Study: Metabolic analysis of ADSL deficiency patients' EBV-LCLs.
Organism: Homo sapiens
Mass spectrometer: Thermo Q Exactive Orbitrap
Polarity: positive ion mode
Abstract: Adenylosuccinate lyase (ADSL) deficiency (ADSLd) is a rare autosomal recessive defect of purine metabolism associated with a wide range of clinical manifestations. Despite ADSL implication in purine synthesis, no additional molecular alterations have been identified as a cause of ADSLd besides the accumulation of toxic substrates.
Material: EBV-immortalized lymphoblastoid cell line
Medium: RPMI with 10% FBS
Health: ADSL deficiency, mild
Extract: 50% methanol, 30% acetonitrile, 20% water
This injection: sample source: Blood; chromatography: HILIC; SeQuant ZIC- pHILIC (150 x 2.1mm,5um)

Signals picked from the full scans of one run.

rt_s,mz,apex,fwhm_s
947,175.119,8.6e7,17
947,176.116,1.3e6,17
948,386.207,1.5e6,14
951,83.060,1.6e6,5
952,171.113,5.9e6,27
953,143.082,1.3e6,135
978,144.982,4.4e6,33
990,171.113,6.0e6,40
1041,144.982,4.1e6,13
1053,118.086,9.2e6,83
1053,171.113,6.1e6,60
1053,144.982,3.8e6,11
1053,139.018,2.5e6,188
1060,144.982,3.6e6,5
1067,144.982,3.9e6,49
1082,128.949,1.6e6,14
1083,442.901,1.5e6,14
1083,128.948,1.4e6,8
1083,169.980,1.1e6,16
1083,128.938,9.8e5,10
1084,380.900,7.5e6,14
1084,402.882,5.9e6,14
1084,548.865,3.3e6,14
1084,424.864,3.2e6,14
1084,632.847,2.5e6,14
1084,610.865,1.9e6,14
1084,716.829,1.8e6,11
1084,694.847,1.6e6,14
1084,358.892,1.5e6,14
1084,314.902,1.2e6,14
1084,508.847,1.2e6,14
1084,309.203,1.1e6,29
1084,552.810,1.0e6,13
1086,128.953,2.1e8,18
1086,168.946,4.4e7,16
1086,234.918,4.3e7,16
1086,274.910,2.4e7,14
1086,318.900,1.5e7,14
1086,296.918,1.3e7,16
1086,340.882,8.3e6,14
1086,252.928,7.0e6,16
1086,208.938,5.0e6,16
1086,526.883,4.9e6,14
1086,464.883,4.1e6,14
1086,212.936,4.0e6,16
1086,380.874,3.9e6,14
1086,486.864,3.2e6,14
1086,446.846,2.7e6,14
1086,358.918,2.4e6,16
1086,570.847,2.1e6,13
1086,654.829,1.3e6,13
1086,800.811,1.2e6,14
1086,486.838,1.2e6,14
1086,592.828,9.6e5,13
1087,106.972,3.0e6,19
1087,105.042,2.6e6,8
1089,128.958,1.4e6,19
1091,105.042,1.5e6,9
1093,118.086,4.3e6,10
1093,334.874,1.9e6,11
1093,396.874,9.7e5,11
1094,250.892,5.2e6,11
1094,290.884,2.5e6,11
1094,312.892,1.5e6,11
1094,268.902,1.0e6,11
1096,144.927,3.1e7,14
1096,184.920,6.6e6,11
1097,78.956,3.2e6,18
1097,101.071,2.0e6,6
1098,266.865,2.2e6,10
1100,200.894,2.9e6,14
1102,160.901,1.7e7,14
1102,282.839,1.3e6,11
1103,216.868,1.4e6,11
1105,176.875,7.3e6,10
1105,94.930,5.1e6,13
1106,250.051,4.3e6,23
1116,144.982,3.2e6,10
1116,124.087,2.0e6,116
1122,101.071,2.6e6,138
1142,111.117,1.0e6,167
1157,118.086,8.2e6,79
1157,144.982,3.3e6,40
1171,114.091,1.1e6,84
1172,89.107,1.4e6,101
1176,171.113,5.6e6,45
1176,144.982,3.0e6,20
1176,146.980,1.3e6,56
1188,72.081,9.6e5,102
1189,139.018,2.5e6,189
1200,144.982,2.6e6,34
1213,148.097,1.2e6,27
1225,305.251,1.0e6,218
1233,234.077,6.2e6,79
1235,287.222,1.8e6,260
1242,128.954,1.7e6,27
1249,304.248,5.8e6,250
1256,144.982,2.6e6,31
1263,148.097,1.0e6,212
1265,144.982,3.6e6,9
1273,276.196,1.3e6,20
1276,171.113,6.3e6,156
1288,144.982,7.1e6,36
1296,101.071,2.9e6,44
1309,144.982,7.6e6,9
1314,144.982,8.1e6,6
1342,143.082,2.0e6,87
1347,144.982,8.9e6,36
1361,144.982,8.0e6,10
1370,144.982,8.3e6,55
1383,171.113,5.7e6,28
1402,101.071,6.0e6,112
1409,83.060,4.2e6,118
1413,171.113,5.9e6,31
1415,143.082,2.7e6,62
1422,144.982,7.9e6,13
1423,304.300,1.9e6,37
1423,228.269,1.6e6,28
1427,83.060,3.8e6,6
1436,101.071,6.6e6,32
1448,83.060,4.4e6,28
1496,83.060,5.6e6,5
